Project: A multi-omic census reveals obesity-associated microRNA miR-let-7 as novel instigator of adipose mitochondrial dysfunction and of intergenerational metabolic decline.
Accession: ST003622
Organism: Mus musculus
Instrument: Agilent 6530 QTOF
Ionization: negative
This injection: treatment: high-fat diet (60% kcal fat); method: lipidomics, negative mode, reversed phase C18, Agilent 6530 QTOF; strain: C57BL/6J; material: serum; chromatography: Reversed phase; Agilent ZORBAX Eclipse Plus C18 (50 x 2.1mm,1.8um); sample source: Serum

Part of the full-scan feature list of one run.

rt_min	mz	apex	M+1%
0.95	463.013	6.0e3	21
0.97	631.399	1.7e4	-
0.97	89.026	7.3e3	-
0.97	554.316	3.9e3	47
0.98	742.354	3.7e3	-
0.99	171.029	3.5e4	6
0.99	127.003	1.1e4	-
0.99	540.327	3.4e3	36
1.00	216.936	4.7e3	-
1.00	529.329	3.5e3	38
1.01	237.151	4.6e3	25
1.02	587.366	2.0e4	35
1.03	119.037	1.5e5	-
1.03	301.005	3.7e3	-
1.04	586.363	4.8e3	-
1.04	218.934	3.7e3	-
1.05	476.279	5.7e4	26
1.05	660.350	2.0e4	35
1.05	504.310	6.3e3	-
1.05	736.336	5.4e3	38
1.06	578.348	4.8e5	30
1.06	1097.677	1.4e4	62
1.06	425.233	5.2e3	22
1.07	602.347	2.4e5	32
1.07	500.282	7.2e4	29
1.07	626.347	6.2e4	35
1.07	524.279	4.7e4	31
1.07	1121.677	1.3e4	61
1.07	343.229	1.0e4	23
1.07	582.285	7.7e3	37
1.07	1145.677	6.8e3	69
1.07	528.310	4.0e3	-
1.07	221.156	3.3e3	-
1.09	319.228	3.2e4	24
1.09	543.336	3.1e4	33
1.09	401.230	1.5e4	25
1.09	684.349	1.0e4	36
1.09	542.338	7.6e3	-
1.09	606.289	4.6e3	-
1.09	760.337	3.4e3	46
1.11	197.156	1.4e4	16
1.11	293.179	8.7e3	-
1.11	279.160	5.4e3	-
1.11	269.216	4.4e3	22
1.11	181.073	4.2e3	-
1.12	445.201	1.8e4	26
1.14	485.287	4.4e3	33
1.14	1287.015	4.0e3	34
1.15	606.365	3.3e3	-
1.16	499.310	4.5e4	-
1.16	498.312	1.1e4	-
1.16	1073.675	5.0e3	55
1.19	712.342	9.5e3	43
1.19	1131.680	5.6e3	56
1.19	630.367	3.7e3	-
1.19	234.978	3.6e3	-
1.20	554.348	7.7e5	29
1.20	1049.678	3.3e4	54
1.20	636.350	3.1e4	34
1.20	1545.008	4.2e3	77
1.20	608.322	4.1e3	36
1.20	292.031	3.8e3	-
1.21	480.310	9.8e3	28
1.21	530.305	4.8e3	-
1.21	455.283	4.6e4	25
1.21	454.287	1.1e4	-
1.22	718.357	4.9e3	-
1.23	1075.693	5.3e3	60
1.25	604.360	3.4e4	33
1.25	586.341	3.5e3	-
1.25	668.343	3.3e3	38
1.26	534.283	4.9e3	31
1.26	452.279	3.5e4	23
1.28	411.257	2.4e4	23
1.28	295.229	3.7e3	22
1.29	410.261	6.4e3	-
1.29	412.260	6.0e3	-
1.30	223.172	1.4e4	18
1.30	156.996	6.3e3	-
1.30	305.172	4.5e3	-
1.30	624.317	3.7e3	39
1.31	542.315	3.9e3	-
1.31	513.324	3.5e3	36
1.32	199.172	1.5e4	13
1.33	281.175	3.4e3	23
1.35	580.363	2.1e5	30
1.35	662.365	1.5e4	34
1.35	744.368	4.1e3	39
1.35	1101.708	3.9e3	58
1.35	738.352	4.5e3	-
1.38	237.187	1.2e4	17
1.38	319.189	3.7e3	-
1.38	271.229	3.7e3	22
1.39	489.278	1.3e4	33
1.40	498.289	3.7e3	-
1.40	469.297	3.5e3	-
1.42	478.295	1.2e4	31
1.49	568.361	1.1e4	35
1.52	473.283	1.2e4	35
1.54	511.363	3.7e3	44
1.57	606.377	5.3e3	-
1.59	100.935	5.1e3	-
1.63	249.187	1.0e4	22
1.64	489.278	1.2e4	36
1.64	158.977	9.8e3	-
1.64	307.190	5.8e3	23
1.65	225.187	2.9e4	14
1.71	421.158	3.4e3	-
1.74	341.270	3.9e3	29
1.79	355.229	4.5e3	22
1.83	746.384	7.1e3	-
1.83	741.371	3.5e3	-
1.84	508.341	7.7e3	29
1.84	1187.742	4.9e3	66
1.84	558.334	4.4e3	-
1.85	582.379	5.8e5	31
1.85	171.029	2.2e4	-
1.85	1105.740	2.2e4	62
1.86	664.381	3.1e4	37
1.86	413.291	1.4e4	25
1.86	740.367	9.0e3	-
1.86	636.350	4.7e3	33
1.88	747.387	3.3e3	-
1.88	156.996	5.4e3	-
1.89	251.203	1.0e4	20
1.89	822.370	3.3e3	-
1.96	400.147	3.8e3	-
1.98	480.310	3.0e4	27
1.98	562.313	4.9e3	37
2.02	499.172	4.5e3	29
2.06	61.990	3.4e3	-
2.07	608.393	6.2e3	35
2.08	143.024	3.8e3	-
2.11	227.203	6.2e4	15
2.11	309.204	1.0e4	23
2.11	391.207	3.6e3	27
2.13	389.291	4.4e3	29
2.14	248.962	5.2e3	-
2.29	359.221	9.1e3	28
2.30	277.218	6.6e4	20
2.33	301.218	9.2e3	22
2.37	596.392	3.7e3	39
2.42	601.281	3.3e3	-
2.44	253.218	1.5e5	17
2.44	547.307	2.7e4	36
2.44	335.221	2.1e4	21
2.44	417.224	6.5e3	26
2.44	499.172	3.9e3	-
2.44	499.220	3.7e3	-
2.45	465.305	1.9e5	31
2.45	415.307	1.3e4	27
2.45	550.285	6.5e3	37
2.46	577.318	4.0e3	-
2.46	629.312	3.5e3	-
2.62	467.315	3.5e3	-
2.64	241.218	1.1e4	19
2.66	309.177	3.7e3	-
2.68	421.158	3.9e3	-
2.70	695.312	7.2e3	35
2.78	415.210	5.4e3	32
2.78	683.231	3.5e3	33
2.78	347.220	3.4e3	20
2.79	279.235	1.2e6	19
2.79	361.237	1.7e5	21
2.79	443.239	4.8e4	23
2.79	736.519	3.7e4	48
2.79	581.455	2.0e4	41
2.79	663.457	1.6e4	43
2.79	437.223	7.5e3	28
2.79	745.461	6.8e3	48
2.79	519.226	5.8e3	30
2.79	364.214	5.4e3	-
2.79	377.212	4.7e3	27
2.79	601.229	4.3e3	30
2.79	827.463	3.5e3	45
2.80	409.237	4.4e4	28
2.80	491.240	9.7e3	33
2.80	711.457	6.9e3	58
2.80	607.246	6.1e3	28
2.80	391.247	4.1e3	25
2.80	818.519	3.7e3	50
2.80	573.243	3.4e3	-
2.80	327.234	2.3e5	25
2.80	525.242	1.6e4	30
2.80	629.454	1.3e4	45
2.80	610.408	1.0e4	38
2.80	495.369	5.2e3	33
2.80	463.208	3.4e3	31
2.81	605.455	1.3e4	44
2.81	687.457	7.4e3	47
2.81	769.460	3.5e3	40
2.82	385.236	5.9e4	24
2.82	653.455	5.5e3	50
2.83	303.234	3.6e5	21
2.83	467.240	1.3e4	30
2.83	549.242	5.0e3	36
2.83	388.213	3.4e3	-
2.88	267.234	1.5e4	19
2.88	489.278	5.5e3	-
2.88	479.374	4.8e3	49
2.97	339.234	1.9e4	29
2.97	156.993	6.4e3	-
2.99	605.406	5.1e3	46
3.02	665.248	3.6e3	-
3.03	255.234	1.1e6	18
3.03	337.237	1.9e5	18
3.03	419.239	7.0e4	21
3.03	329.249	3.7e4	24
3.03	501.242	2.4e4	25
3.03	615.458	1.8e4	37
3.03	697.461	9.3e3	46
3.03	413.224	8.6e3	29
3.03	495.225	8.1e3	26
3.03	411.252	7.8e3	29
3.03	577.229	5.6e3	28
3.03	779.465	5.0e3	46
3.03	659.232	4.6e3	34
3.03	367.248	3.7e3	-
3.04	533.454	1.8e4	36
3.04	583.246	9.1e3	30
3.04	353.209	5.9e3	20
3.04	691.443	3.7e3	55
3.04	773.449	3.3e3	52
3.04	391.209	5.2e3	28
3.09	305.249	4.6e4	24
3.09	387.252	8.3e3	23
3.13	762.534	3.8e3	47
3.14	537.379	6.1e3	36
3.15	590.445	3.5e3	-
3.17	329.249	2.7e4	25
3.18	411.252	5.0e3	28
3.19	495.369	4.5e3	-
3.21	439.238	1.1e4	29
3.21	521.241	8.6e3	31
3.21	393.263	5.8e3	26
3.21	461.230	3.9e3	35
3.21	780.543	3.9e3	62
3.21	691.264	3.7e3	35
3.22	281.250	2.0e6	20
3.22	363.253	3.3e5	21
3.22	445.255	9.7e4	23
3.22	585.486	4.9e4	40
3.22	667.489	4.1e4	42
3.22	527.258	2.9e4	27
3.22	749.492	1.7e4	44
3.22	609.261	9.7e3	31
3.22	379.227	8.3e3	22
3.22	366.229	8.2e3	26
3.22	831.495	6.9e3	49
3.22	603.244	6.4e3	28
3.22	743.473	5.6e3	40
3.22	971.726	5.3e3	60
3.22	685.247	4.6e3	34
3.22	889.723	4.6e3	61
3.22	825.479	4.4e3	51
3.22	1053.727	3.4e3	60
3.23	417.224	8.3e3	28
3.23	907.481	4.0e3	46
3.23	661.470	3.8e3	43
3.23	339.210	3.7e3	37
3.23	349.237	4.3e3	23
3.23	499.225	3.5e3	33
3.32	764.550	2.1e4	52
3.32	445.200	1.1e4	-
3.33	355.266	4.1e3	30
3.35	590.445	5.6e3	39
3.38	331.265	3.9e4	25
3.38	560.435	8.6e3	36
3.38	413.268	6.7e3	30
3.38	269.249	2.0e4	21
3.38	351.251	3.4e3	-
3.42	602.446	5.7e3	-
3.45	307.265	4.8e4	21
3.45	604.461	1.5e4	36
3.45	389.273	7.0e3	40
3.47	1002.523	3.5e3	-
3.51	776.499	6.2e3	48
3.52	1370.779	6.2e3	71
3.55	574.451	1.2e5	35
3.55	295.265	6.2e3	22
3.55	656.453	4.3e3	44
3.58	616.460	9.0e3	42
3.62	618.476	3.5e4	40
3.64	604.461	6.4e3	-
3.71	368.243	3.4e3	-
3.72	441.254	5.2e3	26
3.72	687.263	3.3e3	34
3.72	283.266	5.9e5	20
3.72	365.268	8.5e4	22
3.72	447.270	2.7e4	28
3.72	529.274	1.2e4	27
3.72	589.516	6.8e3	35
3.72	611.277	5.7e3	30
3.72	671.519	5.3e3	44
3.72	419.240	4.1e3	28
3.72	523.257	3.9e3	32
3.73	605.259	3.6e3	30
3.75	369.301	2.6e4	25
3.76	451.304	6.0e3	26
3.78	397.300	5.6e3	26
3.86	588.466	9.2e4	38
3.86	309.280	5.0e4	22
3.86	391.283	7.9e3	22
3.91	521.384	2.1e4	36
3.92	632.492	1.0e4	39
3.92	603.387	6.9e3	38
3.96	738.507	3.4e3	-
3.99	641.409	8.7e3	39
4.01	733.549	8.3e3	48
4.05	545.015	3.4e3	-
4.06	740.522	3.5e3	48
4.08	833.518	3.8e4	50
4.08	297.280	3.7e3	-
4.11	764.528	4.8e3	-
4.11	159.977	3.8e3	-
4.13	881.518	1.3e4	56
4.14	857.518	1.7e5	49
4.14	939.521	1.2e4	51
4.15	143.992	5.6e3	10
4.17	602.482	2.6e4	38
4.19	841.569	4.6e3	50
4.20	759.565	3.6e4	49
4.21	887.614	3.5e3	55
4.22	859.531	3.5e4	45
4.23	461.363	4.8e3	-
4.27	883.534	9.8e4	53
4.27	745.502	8.0e3	43
4.27	499.172	3.3e3	-
4.28	465.308	6.3e3	40
4.29	965.537	6.5e3	59
4.30	747.564	1.7e4	45
4.31	1063.689	6.7e3	70
4.39	835.534	1.2e4	53
4.40	871.533	1.2e4	52
4.41	700.536	5.0e3	51
4.41	771.525	3.3e3	49
4.42	742.538	3.5e3	50
4.44	469.029	4.9e3	-
4.45	311.296	1.0e4	25
4.45	815.551	5.7e3	45
4.45	795.557	3.4e3	47
4.46	732.562	6.5e4	43
4.46	768.539	9.8e3	46
4.46	814.564	6.5e3	-
4.46	822.592	3.4e3	52
4.46	766.539	3.3e3	-
4.47	846.556	6.3e3	53
4.51	1426.841	7.7e3	81
4.53	788.544	6.1e3	52
4.54	446.375	1.9e4	31
4.54	445.368	1.3e4	-
4.54	387.027	1.0e4	15
4.56	305.024	2.1e4	13
4.57	519.368	6.2e3	45
4.57	337.311	5.9e3	26
4.57	812.544	3.8e3	52
4.57	1007.592	3.7e3	64
4.57	446.204	3.7e3	29
4.58	747.522	8.3e3	40
4.58	239.096	3.9e3	-
4.58	919.570	3.5e3	67
4.59	761.581	1.6e5	44
4.59	843.584	1.9e4	45
4.59	925.586	6.8e3	52
4.59	687.543	4.9e3	42
4.59	1452.855	3.5e3	79
4.60	943.553	5.3e3	59
4.60	461.363	3.8e3	-
4.61	861.550	1.6e5	49
4.61	709.503	3.7e3	43
4.62	537.379	2.3e4	37
4.63	627.499	5.1e4	43
4.65	909.549	2.9e4	57
4.66	885.551	2.4e6	54
4.66	885.780	2.1e5	47
4.68	830.559	5.8e3	48
4.68	1043.539	3.9e3	62
4.69	967.552	3.9e4	55
4.70	1049.555	7.8e3	61
4.70	752.536	4.5e3	-
4.70	1065.522	4.0e3	59
4.70	777.554	3.5e3	-
4.71	629.510	6.8e3	48
4.72	1131.558	4.1e3	-
4.73	750.528	7.2e3	48
4.73	828.545	1.1e4	47
4.73	804.582	5.1e3	52
4.75	714.552	7.0e4	43
4.75	915.599	5.3e3	62
4.76	896.563	4.4e3	57
4.76	796.554	4.3e3	-
4.77	899.565	6.5e3	58
4.77	659.512	4.5e3	45
4.77	421.157	3.4e3	-
4.78	479.374	4.0e4	33
4.78	561.377	9.0e3	36
4.79	814.559	2.6e4	55
4.79	100.934	1.2e4	-
4.79	155.002	3.6e3	-
4.80	911.565	2.5e4	53
